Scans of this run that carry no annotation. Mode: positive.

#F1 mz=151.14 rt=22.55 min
58.0662|11 59.0740|15 87.1005|5 88.1067|100 89.0605|2
89.1100|3 134.1118|43 151.1385|5

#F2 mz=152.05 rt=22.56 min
58.0662|29 59.0740|33 87.1006|2 88.1067|100 89.1100|8
134.1120|36 135.1148|3 152.0477|90

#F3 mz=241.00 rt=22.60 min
213.9929|13 223.9774|13 232.0028|8 241.0036|100

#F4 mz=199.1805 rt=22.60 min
55.0552|3 60.0817|2 69.0708|18 74.0974|100 91.0658|3
100.0765|25 111.1174|13 120.0633|3 152.8520|3 175.9859|4
199.1810|20

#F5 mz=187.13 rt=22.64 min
59.0111|3 83.0865|12 88.0223|100 187.1267|34

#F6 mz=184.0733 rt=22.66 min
60.0818|17 86.0973|75 125.0005|28 128.1595|4 184.0737|100

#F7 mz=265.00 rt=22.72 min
81.9786|3 84.9359|3 195.9266|3 223.9774|30 241.9882|100
256.0042|28 265.0036|72

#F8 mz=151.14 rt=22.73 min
58.0662|17 59.0740|21 87.1009|3 88.1067|100 124.1160|2
134.1118|40 151.1387|8

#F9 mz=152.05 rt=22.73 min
58.0662|36 59.0740|44 69.9249|2 88.1068|90 89.1103|11
133.0466|4 134.1118|37 152.0477|100

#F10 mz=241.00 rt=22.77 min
56.0608|4 203.9983|6 211.0860|6 213.9934|24 223.9780|9
241.0040|100

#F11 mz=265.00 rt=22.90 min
55.9773|3 90.9720|3 137.0479|3 223.9765|37 241.9879|100
256.0033|28 265.0040|72

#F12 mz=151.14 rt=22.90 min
56.9011|2 58.0662|32 59.0740|40 87.1005|4 88.1067|100
89.0600|3 89.1101|4 124.9807|3 134.1119|45 151.1380|5

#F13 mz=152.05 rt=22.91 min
58.0662|33 59.0740|41 87.1004|3 88.1067|61 88.9093|3
89.0600|3 89.1100|4 108.0965|3 134.1116|22 152.0476|100

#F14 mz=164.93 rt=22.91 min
54.9830|6 62.9826|27 91.0756|6 119.0193|26 142.0352|47
164.9308|100

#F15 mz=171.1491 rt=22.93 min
72.0453|52 83.0864|13 89.0718|100 171.1496|89

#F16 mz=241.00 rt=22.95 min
52.9520|5 144.8559|6 213.9933|10 223.9780|8 232.0039|11
235.9933|7 241.0039|100

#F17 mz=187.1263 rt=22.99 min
83.0863|19 88.0224|100 187.1269|36

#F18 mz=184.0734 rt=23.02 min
60.0818|10 86.0973|58 100.8715|4 125.0004|23 184.0737|100

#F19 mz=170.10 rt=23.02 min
51.0369|4 72.0455|37 83.0864|6 89.0718|100 170.0968|43

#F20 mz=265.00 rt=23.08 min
137.1715|4 223.9783|46 241.9882|100 256.0036|36

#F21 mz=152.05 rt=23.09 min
58.0662|29 59.0740|35 88.1068|38 89.1098|4 101.8901|3
134.1119|16 152.0478|100

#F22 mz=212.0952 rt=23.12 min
88.0766|25 90.0923|11 121.1597|6 212.0960|100

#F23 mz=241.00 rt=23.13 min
59.9972|6 119.8900|6 213.9930|9 223.9789|9 232.0038|27
241.0038|100

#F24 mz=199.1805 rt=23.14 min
69.0709|10 74.0974|100 100.0765|26 111.1174|17 199.1809|16

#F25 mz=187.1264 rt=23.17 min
62.0296|3 83.0865|13 88.0223|100 187.1268|33

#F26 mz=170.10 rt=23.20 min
72.0454|54 83.0863|7 89.0718|100 92.0496|5 170.0970|65

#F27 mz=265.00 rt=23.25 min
58.8925|3 63.0141|3 122.1144|3 122.1233|3 135.9879|3
223.9776|38 241.9879|100 256.0027|20

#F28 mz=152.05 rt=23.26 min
58.0663|28 59.0740|37 83.1185|2 88.1068|27 134.1117|10
152.0477|100

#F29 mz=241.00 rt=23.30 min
55.9862|25 57.0498|19 60.0454|32 174.7978|23 213.9931|98
223.9774|56 232.0036|100

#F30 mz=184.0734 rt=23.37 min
60.0819|16 72.8812|3 86.0973|61 125.0005|28 184.0740|100

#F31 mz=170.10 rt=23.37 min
54.0669|3 72.0454|45 83.0864|10 89.0718|100 170.0968|55

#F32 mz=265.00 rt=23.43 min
152.8734|3 154.0312|3 203.2576|4 214.9628|4 223.9773|35
241.9878|100 256.0035|33

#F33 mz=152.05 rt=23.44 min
58.0662|29 59.0740|42 88.1067|28 134.1116|6 152.0478|100

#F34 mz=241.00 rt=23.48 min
71.9943|4 213.9932|26 223.9784|6 232.0036|22 241.0040|100

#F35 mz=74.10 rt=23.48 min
53.0299|1 62.1641|2 65.8288|1 74.0974|100

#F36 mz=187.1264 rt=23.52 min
83.0865|12 88.0224|100 105.0486|4 168.1085|3 187.1273|35

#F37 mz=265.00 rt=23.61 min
150.9425|3 223.9772|35 241.9878|100 256.0033|21 265.0037|68

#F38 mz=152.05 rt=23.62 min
58.0662|36 59.0739|32 88.1068|18 134.1115|4 152.0477|100

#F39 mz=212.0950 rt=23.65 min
88.0766|13 90.0923|10 115.9246|6 209.1559|6 212.0957|100

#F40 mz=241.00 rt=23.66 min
53.0193|5 55.9539|7 67.0989|5 135.9775|5 176.8069|6
213.9936|24 232.0043|13 236.1580|6 241.0034|100

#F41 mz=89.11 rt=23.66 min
70.0661|63 71.0694|5 72.0453|43 72.0817|100

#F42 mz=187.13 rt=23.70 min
53.9762|2 59.9916|3 83.0864|14 88.0223|100 110.0114|2
112.9135|3 187.1269|34

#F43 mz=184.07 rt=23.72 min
60.0819|9 86.0973|100 125.0003|26 140.9851|7

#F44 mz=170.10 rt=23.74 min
72.0454|57 89.0718|100 108.9665|5 170.0968|60

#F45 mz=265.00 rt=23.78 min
143.1875|3 175.1510|3 223.9772|37 241.9881|100 256.0039|30
265.0039|75

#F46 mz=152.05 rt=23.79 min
58.0662|33 59.0740|48 65.9787|2 77.9911|2 88.1068|20
109.9630|3 134.1118|5 152.0477|100

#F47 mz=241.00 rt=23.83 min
212.8594|19 213.9925|45 232.0038|100

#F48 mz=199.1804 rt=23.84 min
57.9228|2 69.0710|18 74.0973|100 83.0862|4 86.8901|2
100.0764|28 111.1175|17 180.0078|3 199.1812|16

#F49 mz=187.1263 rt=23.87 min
67.9206|2 83.0863|14 88.0223|100 187.1264|32

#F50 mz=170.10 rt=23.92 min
72.0453|52 83.0864|6 89.0718|100 111.0441|5 170.0970|69

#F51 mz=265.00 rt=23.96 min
52.0376|2 223.9775|36 241.9880|100 256.0032|20 265.0040|76

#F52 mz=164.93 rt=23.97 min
62.9827|33 63.0155|6 69.9997|6 83.9164|7 119.0192|14
142.0352|27 164.9305|100

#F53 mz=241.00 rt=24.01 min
213.9931|26 223.9771|9 232.0036|12 241.0037|100

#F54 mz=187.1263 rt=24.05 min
83.0865|16 88.0224|100 128.9538|3 187.1266|31

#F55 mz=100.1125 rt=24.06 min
55.0553|41 56.9658|6 59.0614|100 83.0863|100 100.1128|22

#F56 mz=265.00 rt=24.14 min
137.9857|3 198.0290|3 223.9769|40 241.9877|100 256.0042|24
265.0040|89

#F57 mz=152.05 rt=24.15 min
58.0661|27 59.0740|40 88.1068|10 114.8990|2 152.0477|100

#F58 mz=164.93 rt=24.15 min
55.0843|6 62.9827|28 74.9141|6 119.0193|12 142.0354|25
164.9308|100

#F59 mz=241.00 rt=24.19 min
72.1003|22 139.9030|23 213.9927|100 223.9785|35 232.0032|40

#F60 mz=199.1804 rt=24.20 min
69.0710|16 72.0817|3 74.0974|100 75.9988|3 95.0611|3
100.0766|26 111.1174|16 116.9718|3 175.9865|4 199.1813|17

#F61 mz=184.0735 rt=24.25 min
60.0818|11 86.0974|85 125.0005|25 143.8534|7 184.0741|100

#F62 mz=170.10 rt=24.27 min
72.0454|47 83.0864|9 89.0718|100 170.0970|90

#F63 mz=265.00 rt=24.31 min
57.9576|3 128.9093|3 223.9778|33 241.9883|100 256.0038|29

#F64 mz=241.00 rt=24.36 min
162.1607|20 213.9935|99 223.9779|36 224.0050|19 232.0041|100

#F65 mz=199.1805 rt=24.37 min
69.0708|11 72.0454|3 74.0974|100 100.0765|23 111.1175|15
175.9681|3 175.9861|5 199.1815|19

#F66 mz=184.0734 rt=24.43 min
60.0819|11 86.0972|75 125.0004|19 184.0736|100

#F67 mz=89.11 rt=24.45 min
70.0661|66 71.0694|3 72.0454|51 72.0817|100

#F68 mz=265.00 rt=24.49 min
72.9180|4 75.9019|3 223.9773|41 241.9881|100 256.0034|36

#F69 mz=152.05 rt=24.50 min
58.0662|35 59.0740|48 82.9289|2 88.1066|4 134.1122|3
152.0479|100

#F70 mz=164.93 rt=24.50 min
57.0859|5 62.9827|32 119.0196|13 142.0358|54 164.9306|100

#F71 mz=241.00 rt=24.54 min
213.9935|100 223.9779|42 232.0037|91

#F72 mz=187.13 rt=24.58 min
83.0865|11 88.0224|100 187.1270|40

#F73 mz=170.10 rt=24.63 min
72.0454|55 83.0862|7 89.0718|100 170.0970|57

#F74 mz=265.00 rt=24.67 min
87.9659|3 196.9675|4 223.9778|36 241.9881|100 256.0038|25

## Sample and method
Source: Caulobacter_sp
Instrument: Q Exactive
Preparation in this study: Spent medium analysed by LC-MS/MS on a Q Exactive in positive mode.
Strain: URHA0033
Method: Q Exactive, positive mode, LC-MS/MS
Treatment: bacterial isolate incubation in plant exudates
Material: spent medium
Dataset: Avena isolates exudates uptake
Keywords: Avena, isolates, exudates, uptake
Accession: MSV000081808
